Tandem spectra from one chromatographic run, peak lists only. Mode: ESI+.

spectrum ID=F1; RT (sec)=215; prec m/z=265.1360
99.065: 130
115.054: 383
116.015: 441
117.067: 172
128.061: 337
130.044: 103
144.010: 318
145.063: 226
155.062: 146
162.020: 299
173.061: 506
190.064: 318
195.175: 192
203.069: 360
205.055: 119
205.084: 670
214.164: 291
216.150: 1000
217.087: 686
235.096: 146
255.169: 195
265.139: 107

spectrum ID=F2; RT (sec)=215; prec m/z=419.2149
115.053: 259
117.071: 347
127.051: 150
145.065: 255
167.070: 361
173.059: 330
190.061: 282
205.086: 1000
206.086: 459
217.085: 361
218.086: 156
235.099: 374
247.092: 194
265.107: 548
271.057: 211
330.108: 177
343.111: 156
352.125: 156
383.144: 316
401.161: 361
401.209: 184
417.211: 180

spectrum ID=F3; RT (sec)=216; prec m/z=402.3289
121.102: 32
145.050: 35
183.098: 46
185.112: 37
197.153: 43
239.165: 40
247.097: 39
303.081: 53
365.183: 37
367.213: 34
383.150: 46
400.198: 45
400.269: 1000

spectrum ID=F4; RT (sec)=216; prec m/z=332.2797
105.033: 185
107.049: 140
129.079: 49
133.060: 49
133.089: 64
145.047: 302
149.059: 1000
150.063: 148
151.066: 56
153.125: 68
157.046: 51
171.137: 66
183.113: 53
193.020: 49
196.116: 51
207.139: 68
209.115: 78
255.160: 154
273.173: 82
274.180: 68
281.182: 51
313.162: 72

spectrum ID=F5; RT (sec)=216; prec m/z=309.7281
116.014: 90
131.085: 97
144.011: 77
162.022: 494
179.047: 348
184.161: 74
205.156: 95
207.136: 79
221.175: 174
244.156: 90
245.150: 107
250.175: 107
258.177: 107
275.196: 90
290.211: 251
293.178: 166
293.216: 92
295.150: 79
301.181: 187
301.694: 205
307.749: 77
308.223: 1000

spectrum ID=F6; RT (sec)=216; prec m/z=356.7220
137.063: 112
163.075: 1000
179.047: 242
184.073: 639
185.074: 135
193.123: 142
236.207: 108
241.158: 165
259.162: 146
263.122: 104
268.164: 335
277.183: 150
305.169: 154
305.667: 115
326.943: 119
332.764: 104
341.199: 150
343.153: 158
345.117: 146
347.683: 115
348.175: 150
355.174: 112

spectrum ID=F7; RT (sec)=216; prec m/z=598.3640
104.104: 181
110.072: 197
118.966: 181
121.101: 197
184.072: 1000
185.134: 228
207.113: 228
249.108: 213
317.168: 189
337.100: 213
341.184: 189
342.702: 213
353.227: 197
363.225: 213
365.136: 512
370.147: 197
401.218: 307
410.235: 268
418.003: 189
419.679: 197
433.327: 205
527.680: 220

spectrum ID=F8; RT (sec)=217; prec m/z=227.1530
95.085: 309
106.038: 156
107.048: 148
107.088: 258
116.065: 148
117.072: 250
119.086: 215
121.066: 113
121.099: 180
135.117: 274
136.116: 121
145.101: 492
149.061: 258
161.017: 109
163.112: 1000
164.118: 164
177.070: 121
181.123: 469
182.123: 113
209.117: 668
210.118: 231
225.111: 156

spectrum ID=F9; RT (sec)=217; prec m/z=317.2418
101.071: 84
105.033: 135
107.049: 43
129.065: 364
130.050: 1000
131.054: 94
135.117: 98
147.076: 483
148.081: 71
149.059: 385
150.063: 54
153.127: 236
170.153: 164
188.164: 233
254.173: 41
271.205: 47
272.182: 48
282.170: 383
283.171: 82
299.197: 237
300.189: 41
301.184: 41

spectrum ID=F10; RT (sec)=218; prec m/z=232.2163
99.953: 153
105.033: 160
106.086: 1000
109.104: 123
116.061: 141
121.067: 184
125.109: 153
129.071: 129
131.101: 166
132.091: 172
139.023: 166
163.148: 153
166.067: 160
171.137: 442
173.132: 141
175.163: 172
191.084: 184
204.103: 147
214.078: 196
215.019: 147
215.185: 129
218.061: 233

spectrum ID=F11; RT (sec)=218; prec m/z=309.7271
93.073: 82
96.095: 85
107.084: 150
144.012: 150
147.083: 82
147.115: 119
162.021: 472
179.046: 107
181.160: 90
221.174: 1000
235.181: 88
258.179: 438
258.227: 85
263.200: 102
291.190: 99
293.211: 150
300.689: 330
301.179: 325
301.695: 107
302.189: 110
307.155: 133
307.257: 85

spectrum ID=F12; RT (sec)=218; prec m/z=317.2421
97.063: 110
105.034: 542
107.048: 106
125.098: 121
129.067: 337
130.050: 985
131.055: 143
147.076: 549
149.060: 1000
150.064: 128
153.129: 278
170.155: 125
183.038: 88
186.101: 92
216.113: 92
226.183: 95
227.133: 95
256.132: 92
261.963: 95
271.205: 132
282.170: 212
283.168: 190

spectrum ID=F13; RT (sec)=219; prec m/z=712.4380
104.107: 537
105.069: 312
107.049: 200
117.068: 141
119.083: 137
125.000: 146
125.062: 200
133.100: 137
161.106: 137
184.073: 1000
185.082: 171
367.139: 171
396.175: 161
457.269: 181
500.803: 156
509.822: 141
566.808: 141
575.560: 137
582.627: 141
601.956: 161
620.987: 146
626.937: 141

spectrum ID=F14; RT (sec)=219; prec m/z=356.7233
104.106: 566
105.035: 206
116.015: 253
121.098: 164
125.000: 295
162.021: 267
163.077: 637
165.084: 150
166.061: 150
179.046: 256
184.073: 1000
258.109: 199
268.164: 783
277.209: 150
305.172: 150
305.666: 217
325.197: 153
343.154: 224
348.174: 455
348.685: 292
354.161: 192
355.209: 167

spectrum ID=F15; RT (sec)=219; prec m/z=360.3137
99.083: 76
105.033: 404
106.034: 114
122.065: 64
142.056: 64
143.103: 107
162.023: 143
163.074: 1000
164.082: 109
172.059: 64
184.072: 116
189.135: 67
237.146: 126
239.161: 116
240.168: 83
268.168: 107
281.172: 93
283.192: 363
310.217: 64
325.186: 81
346.159: 105
358.246: 78

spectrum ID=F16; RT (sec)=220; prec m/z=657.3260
117.068: 87
125.026: 99
126.098: 68
140.046: 153
153.055: 92
181.048: 1000
182.052: 92
199.058: 82
229.123: 85
245.150: 82
259.155: 66
316.120: 77
321.144: 124
339.159: 80
343.101: 479
416.143: 75
460.796: 75
491.441: 68
565.658: 68
572.312: 75
596.170: 73
655.336: 73

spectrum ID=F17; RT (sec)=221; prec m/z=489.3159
105.071: 478
133.076: 176
135.085: 176
175.111: 201
179.048: 233
195.043: 340
217.143: 170
251.204: 195
267.229: 201
275.199: 308
284.151: 170
293.212: 617
294.212: 208
311.220: 1000
312.224: 270
319.111: 176
325.192: 170
373.188: 264
453.300: 201
454.230: 176
455.246: 434
472.236: 340

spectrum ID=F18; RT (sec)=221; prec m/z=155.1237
91.055: 211
93.071: 130
95.047: 133
95.086: 974
96.089: 159
97.017: 96
99.042: 152
99.081: 122
101.060: 174
109.062: 159
109.100: 1000
110.106: 263
111.080: 152
113.060: 133
113.097: 133
113.963: 141
119.083: 570
124.046: 96
127.111: 633
137.095: 467
142.058: 182
144.063: 100

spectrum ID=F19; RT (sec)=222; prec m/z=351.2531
135.079: 143
139.039: 143
148.987: 156
151.072: 156
155.105: 351
161.093: 143
177.036: 162
180.126: 143
184.161: 149
197.005: 156
209.153: 149
251.125: 227
264.100: 156
267.163: 201
282.163: 169
290.185: 149
299.202: 169
306.140: 162
311.243: 169
331.065: 162
349.153: 227
349.200: 1000

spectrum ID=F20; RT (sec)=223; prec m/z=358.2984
95.086: 94
105.033: 368
116.017: 73
124.997: 94
144.011: 92
144.101: 121
147.076: 94
151.149: 423
162.021: 145
163.076: 827
164.078: 95
179.142: 473
184.072: 1000
195.139: 82
197.153: 310
258.107: 102
269.170: 102
279.231: 144
299.184: 328
329.099: 76
353.267: 231
356.244: 239

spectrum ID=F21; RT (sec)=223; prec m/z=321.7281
93.072: 100
107.086: 135
115.082: 93
158.051: 93
162.021: 448
164.022: 96
203.141: 103
207.122: 93
219.170: 132
219.208: 121
224.171: 96
224.214: 107
233.172: 1000
270.179: 146
271.171: 103
287.205: 100
301.182: 117
304.833: 103
312.690: 103
313.181: 117
319.193: 121
320.185: 189

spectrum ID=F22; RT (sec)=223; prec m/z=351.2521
109.102: 243
157.103: 180
164.120: 187
166.159: 167
169.085: 174
175.115: 320
184.159: 250
199.112: 201
201.092: 187
211.134: 375
211.210: 326
212.087: 194
222.108: 201
228.158: 194
244.097: 167
247.066: 167
282.103: 174
282.758: 180
317.171: 174
319.168: 180
349.160: 382
349.195: 1000

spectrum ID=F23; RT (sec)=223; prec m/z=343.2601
97.063: 67
101.020: 75
105.033: 544
107.038: 65
125.096: 75
129.067: 67
130.050: 290
133.103: 104
147.080: 117
149.133: 75
151.113: 65
163.075: 1000
164.076: 218
179.153: 70
209.153: 111
243.147: 70
291.199: 98
293.216: 86
309.219: 67
311.219: 130
326.200: 86
341.262: 70

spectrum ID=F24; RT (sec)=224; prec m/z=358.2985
95.084: 84
104.107: 126
105.033: 286
116.016: 122
125.000: 100
130.049: 71
147.076: 82
151.147: 69
162.020: 217
163.075: 1000
164.075: 115
179.048: 422
179.143: 146
184.073: 284
197.151: 103
269.175: 67
299.185: 163
329.101: 74
333.136: 67
348.683: 85
356.249: 95
356.284: 90

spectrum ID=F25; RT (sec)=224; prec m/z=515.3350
115.054: 444
135.080: 289
157.098: 311
158.109: 278
165.005: 278
184.113: 278
204.086: 289
205.061: 355
219.079: 567
233.077: 511
281.112: 622
301.220: 344
319.231: 767
323.173: 400
337.101: 289
348.141: 278
368.683: 278
401.177: 522
479.284: 333
497.208: 1000
498.211: 344
503.730: 300

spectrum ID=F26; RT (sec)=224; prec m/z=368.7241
104.106: 353
119.084: 170
124.998: 216
147.081: 209
151.113: 176
162.022: 261
184.074: 784
185.129: 216
258.111: 248
280.164: 314
281.129: 235
283.210: 189
284.130: 196
304.143: 189
325.765: 235
333.181: 176
354.170: 189
360.179: 327
366.140: 1000
366.225: 229
367.146: 340
367.202: 549

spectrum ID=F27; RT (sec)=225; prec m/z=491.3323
93.069: 114
100.021: 145
123.122: 110
135.117: 157
145.058: 122
148.124: 110
179.049: 471
189.113: 110
195.042: 306
219.105: 149
253.216: 271
277.213: 290
295.226: 541
297.119: 122
309.189: 227
313.237: 1000
314.239: 129
332.837: 129
340.079: 133
473.251: 114
475.246: 216
489.257: 310

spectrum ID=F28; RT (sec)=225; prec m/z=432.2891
105.070: 105
119.087: 293
129.059: 129
139.110: 121
144.092: 121
166.169: 109
167.141: 145
209.164: 105
211.138: 164
231.124: 137
233.193: 160
236.102: 164
251.197: 273
257.185: 152
275.199: 254
276.199: 164
293.212: 715
294.213: 160
304.113: 223
311.222: 1000
312.226: 109
414.231: 160

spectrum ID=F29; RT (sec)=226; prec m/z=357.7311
104.107: 546
105.033: 98
105.109: 68
107.085: 82
116.016: 138
124.999: 75
151.112: 67
162.023: 154
163.075: 1000
179.051: 81
184.073: 692
185.076: 98
258.116: 130
260.162: 65
269.172: 688
270.174: 86
306.177: 138
323.188: 67
325.205: 79
343.152: 161
348.688: 103
349.178: 233

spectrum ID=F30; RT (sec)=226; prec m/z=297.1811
99.081: 186
127.111: 101
147.120: 99
184.160: 96
186.062: 119
189.067: 180
194.065: 113
199.074: 128
204.091: 96
209.115: 290
210.123: 119
211.077: 293
218.077: 133
224.083: 191
237.089: 397
238.096: 162
251.106: 96
255.206: 110
261.128: 171
279.137: 1000
280.141: 241
295.153: 96

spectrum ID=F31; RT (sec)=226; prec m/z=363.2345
116.018: 86
144.011: 199
148.098: 83
162.022: 528
163.022: 117
163.078: 316
164.078: 187
165.080: 89
167.143: 1000
168.148: 114
185.150: 110
223.075: 86
242.158: 199
260.169: 156
270.150: 230
271.165: 117
300.161: 92
327.216: 101
328.158: 83
346.167: 656
347.179: 104
361.166: 141

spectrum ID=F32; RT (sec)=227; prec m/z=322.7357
112.065: 116
135.119: 112
144.011: 186
151.111: 124
157.120: 149
162.022: 450
173.129: 145
179.074: 120
210.137: 107
225.182: 190
233.270: 128
234.183: 1000
271.185: 186
272.183: 174
287.200: 132
291.154: 112
313.697: 107
314.196: 190
320.225: 145
321.133: 207
321.170: 265
321.209: 182

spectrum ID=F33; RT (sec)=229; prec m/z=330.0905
105.034: 276
106.927: 75
111.986: 235
116.048: 225
117.054: 111
122.040: 72
141.012: 238
144.043: 685
145.049: 98
149.059: 1000
149.095: 127
167.102: 78
169.003: 163
187.016: 183
188.097: 78
209.117: 204
273.034: 339
284.047: 258
285.051: 103
295.189: 432
296.194: 93
303.156: 72

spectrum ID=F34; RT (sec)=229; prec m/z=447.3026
115.053: 94
137.096: 86
145.065: 66
162.020: 123
167.072: 64
169.121: 63
173.060: 174
179.049: 446
190.062: 145
217.049: 363
233.188: 89
249.075: 299
251.162: 126
251.200: 614
252.205: 117
269.211: 1000
270.213: 154
331.117: 147
344.220: 68
357.141: 62
385.126: 126
430.223: 139

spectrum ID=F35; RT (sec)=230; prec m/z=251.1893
100.112: 258
101.094: 258
105.034: 484
115.056: 387
122.030: 237
123.109: 215
125.120: 237
145.066: 323
145.087: 301
151.977: 269
160.078: 312
160.998: 226
189.054: 484
190.060: 237
205.121: 237
218.047: 269
229.062: 258
231.104: 344
232.175: 226
233.150: 398
234.167: 258
249.145: 1000

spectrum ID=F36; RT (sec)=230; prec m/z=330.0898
105.033: 255
105.070: 134
116.053: 168
121.040: 144
121.105: 131
139.052: 158
144.046: 225
147.052: 171
149.060: 1000
149.099: 101
162.020: 144
187.013: 114
193.101: 141
209.116: 121
210.120: 134
219.146: 154
271.093: 134
271.147: 104
284.048: 164
295.189: 245
297.217: 104
299.078: 104

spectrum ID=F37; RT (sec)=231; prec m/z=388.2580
99.079: 124
105.033: 100
107.085: 65
122.027: 87
123.044: 52
129.055: 48
131.085: 42
133.101: 79
135.081: 87
149.098: 55
151.112: 260
167.108: 42
195.101: 43
231.173: 88
245.139: 55
249.184: 1000
250.188: 113
267.195: 887
268.200: 181
335.223: 45
370.205: 82
371.191: 66

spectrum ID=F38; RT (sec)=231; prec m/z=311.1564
105.033: 263
143.108: 94
160.990: 108
162.013: 136
193.155: 80
195.103: 116
197.014: 116
214.094: 91
215.030: 102
223.081: 1000
224.082: 122
232.086: 136
234.082: 83
254.097: 86
273.183: 111
277.211: 83
283.080: 130
295.188: 86
301.704: 144
302.183: 133
309.111: 91
309.198: 111

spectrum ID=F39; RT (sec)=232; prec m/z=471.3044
105.070: 82
116.017: 31
131.087: 49
135.077: 30
143.029: 39
145.063: 54
162.022: 44
177.121: 30
179.047: 72
275.202: 135
276.204: 33
293.212: 79
297.071: 33
357.148: 1000
358.149: 213
359.144: 105
368.220: 30
453.237: 95
454.240: 38
469.251: 30
469.313: 33

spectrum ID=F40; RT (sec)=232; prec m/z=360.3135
105.032: 285
106.036: 50
143.064: 50
144.013: 54
147.045: 50
162.021: 52
163.075: 1000
164.080: 118
177.133: 62
239.180: 54
267.155: 48
279.222: 83
283.183: 69
289.183: 71
304.240: 48
313.211: 50
323.169: 48
343.195: 75
343.262: 60
344.194: 60
353.267: 112
358.133: 73

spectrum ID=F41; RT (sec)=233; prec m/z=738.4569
104.105: 272
116.067: 129
147.079: 175
179.106: 138
184.073: 1000
194.102: 124
225.138: 212
233.091: 134
247.141: 124
258.154: 129
265.151: 138
291.154: 157
335.188: 129
422.924: 129
429.256: 143
458.163: 129
544.158: 134
555.997: 147
560.846: 138
574.269: 129
645.380: 193
655.547: 129

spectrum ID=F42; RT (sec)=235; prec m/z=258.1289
97.065: 115
105.033: 631
141.094: 110
163.075: 1000
164.079: 244
174.101: 110
179.003: 105
188.089: 100
197.019: 158
207.139: 100
211.088: 115
212.102: 100
215.030: 100
215.089: 148
234.188: 148
236.085: 139
237.118: 124
239.126: 583
240.127: 167
241.138: 201
244.206: 129
246.944: 105

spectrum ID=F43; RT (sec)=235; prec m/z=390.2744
119.088: 33
122.028: 52
133.066: 40
135.118: 62
147.117: 42
153.127: 112
162.069: 102
167.112: 39
167.143: 53
181.123: 45
209.120: 75
215.183: 41
227.131: 35
233.190: 136
251.200: 1000
252.201: 135
269.211: 647
270.214: 142
344.221: 46
358.689: 35
372.209: 38
388.183: 41

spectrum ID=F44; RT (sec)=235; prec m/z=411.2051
105.001: 343
143.108: 418
145.051: 448
161.131: 373
167.132: 358
221.148: 597
235.096: 358
269.149: 373
271.162: 358
273.192: 358
275.207: 373
283.729: 433
291.127: 865
299.240: 388
335.658: 448
337.920: 358
350.226: 373
351.136: 716
385.231: 373
409.068: 358
409.222: 1000
409.267: 552

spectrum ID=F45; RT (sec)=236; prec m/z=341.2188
104.108: 61
105.033: 369
106.034: 56
107.087: 122
135.083: 61
163.075: 1000
164.078: 115
184.154: 59
189.053: 71
201.030: 64
203.048: 74
205.124: 61
209.119: 69
215.030: 59
226.150: 66
243.036: 69
251.067: 74
306.210: 59
309.171: 61
322.651: 74
325.168: 97
339.112: 135

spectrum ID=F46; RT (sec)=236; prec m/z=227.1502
95.089: 223
97.968: 214
105.034: 359
105.074: 204
109.100: 262
119.088: 223
122.109: 252
123.075: 204
127.073: 233
133.099: 214
149.059: 1000
149.107: 252
149.129: 214
162.058: 223
165.124: 243
172.069: 243
173.135: 223
176.038: 223
194.088: 252
206.101: 301
225.112: 369
225.141: 320

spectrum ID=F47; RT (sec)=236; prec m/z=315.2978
95.083: 36
105.032: 251
106.036: 42
109.067: 37
123.080: 39
126.114: 37
128.057: 41
129.071: 37
149.060: 955
150.064: 60
189.069: 39
202.151: 37
212.148: 37
212.201: 1000
213.204: 127
214.203: 64
227.129: 41
245.133: 39
255.158: 54
261.159: 37
275.078: 37
313.208: 60

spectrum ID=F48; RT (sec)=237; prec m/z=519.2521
121.103: 46
131.084: 51
133.100: 45
145.101: 50
147.080: 40
147.115: 53
171.114: 60
179.050: 47
243.203: 44
261.109: 55
277.259: 42
279.230: 79
285.223: 47
303.233: 115
321.242: 154
322.246: 93
335.133: 44
339.252: 186
340.254: 82
407.200: 38
500.268: 54
517.293: 1000

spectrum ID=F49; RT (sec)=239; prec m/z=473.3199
95.087: 75
105.033: 612
105.071: 113
107.048: 90
116.016: 102
143.028: 92
162.023: 78
163.076: 1000
179.048: 237
214.108: 72
239.126: 393
257.189: 135
258.099: 73
261.108: 419
275.202: 191
293.211: 226
359.163: 907
360.171: 131
361.161: 104
454.220: 99
455.251: 73
471.251: 499

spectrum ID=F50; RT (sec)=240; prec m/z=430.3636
132.896: 263
135.078: 434
141.119: 273
175.094: 273
191.106: 303
227.127: 757
242.159: 263
243.118: 303
245.136: 343
261.115: 444
295.194: 767
295.228: 353
310.115: 646
335.099: 353
353.116: 323
355.184: 303
359.255: 273
375.131: 363
395.242: 465
395.279: 525
413.223: 1000
414.217: 434

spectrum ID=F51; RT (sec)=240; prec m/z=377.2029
121.101: 59
133.070: 67
133.103: 64
149.061: 59
158.109: 87
179.001: 67
191.066: 72
198.011: 69
258.099: 1000
259.101: 64
261.117: 64
274.113: 64
277.070: 84
281.219: 77
299.900: 87
313.100: 87
359.236: 99
360.184: 77
360.264: 84
375.212: 104
375.675: 64
377.201: 136

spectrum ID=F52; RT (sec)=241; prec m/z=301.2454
95.083: 71
101.020: 43
101.071: 66
108.027: 46
111.044: 65
123.042: 41
129.066: 468
130.050: 1000
131.054: 126
137.061: 73
137.132: 284
138.138: 66
147.075: 790
148.079: 85
154.075: 41
162.966: 41
164.077: 41
172.169: 179
183.113: 43
255.204: 66
283.201: 68
284.183: 109

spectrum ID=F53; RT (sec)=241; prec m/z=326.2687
135.075: 106
139.110: 102
163.075: 102
165.128: 128
173.098: 119
191.106: 106
203.050: 102
205.033: 115
208.145: 111
211.136: 137
223.129: 155
242.079: 133
255.058: 106
258.863: 119
267.160: 1000
268.162: 212
273.208: 102
284.100: 106
285.283: 234
292.195: 137
306.178: 102
313.144: 124

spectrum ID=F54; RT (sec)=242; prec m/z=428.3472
91.052: 535
107.087: 605
109.061: 558
125.105: 535
127.074: 558
135.122: 558
137.098: 558
163.113: 581
215.144: 535
217.101: 535
227.129: 581
236.078: 954
241.019: 651
261.108: 581
283.086: 558
293.182: 814
295.188: 674
310.112: 1000
351.213: 558
353.964: 651
355.218: 558
369.228: 698

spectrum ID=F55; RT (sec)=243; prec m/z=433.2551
111.044: 228
113.059: 93
127.073: 86
155.070: 1000
156.074: 126
173.080: 187
217.108: 251
218.111: 47
261.134: 61
345.155: 54
389.180: 521
390.184: 111
430.307: 44

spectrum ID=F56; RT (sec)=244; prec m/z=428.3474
105.034: 160
119.088: 139
141.094: 134
143.106: 147
144.102: 121
145.048: 186
189.164: 186
197.012: 182
199.115: 117
225.183: 151
227.128: 996
243.119: 437
245.140: 134
279.123: 121
307.115: 121
308.161: 126
310.114: 718
311.117: 143
352.216: 134
377.228: 151
413.215: 1000
423.157: 121

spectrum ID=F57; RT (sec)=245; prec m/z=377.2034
160.991: 35
179.001: 46
258.101: 1000
259.104: 95
260.097: 42
277.075: 88
295.084: 161

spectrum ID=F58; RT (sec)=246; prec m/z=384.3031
99.079: 220
105.072: 173
111.078: 153
124.128: 220
126.096: 153
128.071: 153
135.079: 153
144.105: 173
205.158: 293
207.064: 180
221.173: 187
223.167: 1000
267.062: 160
273.186: 160
281.176: 187
289.146: 173
293.206: 227
295.147: 160
313.259: 207
329.144: 180
351.179: 160
351.221: 307

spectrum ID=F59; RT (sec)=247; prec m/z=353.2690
130.074: 173
145.039: 158
183.127: 201
184.075: 158
187.011: 187
187.114: 158
197.150: 201
212.067: 158
213.116: 201
235.132: 180
246.123: 201
246.866: 237
260.097: 166
263.094: 158
264.738: 173
289.105: 158
291.194: 180
315.195: 166
321.178: 173
339.226: 173
342.136: 166
351.218: 1000

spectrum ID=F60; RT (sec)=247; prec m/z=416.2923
97.100: 58
105.071: 65
135.115: 55
139.072: 99
145.097: 52
161.133: 169
163.110: 104
177.130: 68
179.142: 75
193.155: 56
195.138: 102
241.194: 90
259.204: 201
260.208: 57
277.216: 1000
278.220: 226
279.231: 53
295.227: 651
296.231: 223
370.240: 71
398.236: 62
400.250: 58

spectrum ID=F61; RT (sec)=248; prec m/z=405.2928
97.100: 41
171.100: 66
172.107: 35
189.111: 69
211.131: 31
217.144: 246
218.150: 43
227.128: 186
245.139: 369
246.141: 66
293.215: 32
313.203: 40
369.227: 231
370.229: 94
387.238: 1000
388.241: 302

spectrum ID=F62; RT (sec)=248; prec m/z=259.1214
105.034: 275
106.037: 242
106.086: 450
113.061: 275
119.075: 286
129.071: 209
139.075: 275
147.117: 209
155.074: 253
155.104: 209
158.097: 253
164.077: 374
173.122: 231
182.026: 231
199.170: 1000
200.126: 253
201.168: 231
207.144: 670
231.062: 286
236.097: 220
249.111: 253
257.091: 286

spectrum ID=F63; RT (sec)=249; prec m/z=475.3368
95.085: 45
116.016: 55
119.085: 50
133.100: 34
144.012: 37
161.134: 130
162.022: 338
179.048: 1000
179.142: 195
180.050: 60
180.143: 41
181.044: 84
197.153: 112
227.124: 36
245.135: 40
279.232: 153
280.234: 37
297.241: 93
298.242: 37
443.259: 35
457.283: 38
459.261: 39

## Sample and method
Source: Homo sapiens
Acquired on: maXis
Study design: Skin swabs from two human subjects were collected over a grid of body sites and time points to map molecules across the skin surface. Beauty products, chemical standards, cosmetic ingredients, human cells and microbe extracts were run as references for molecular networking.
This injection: material: skin swab
Dataset: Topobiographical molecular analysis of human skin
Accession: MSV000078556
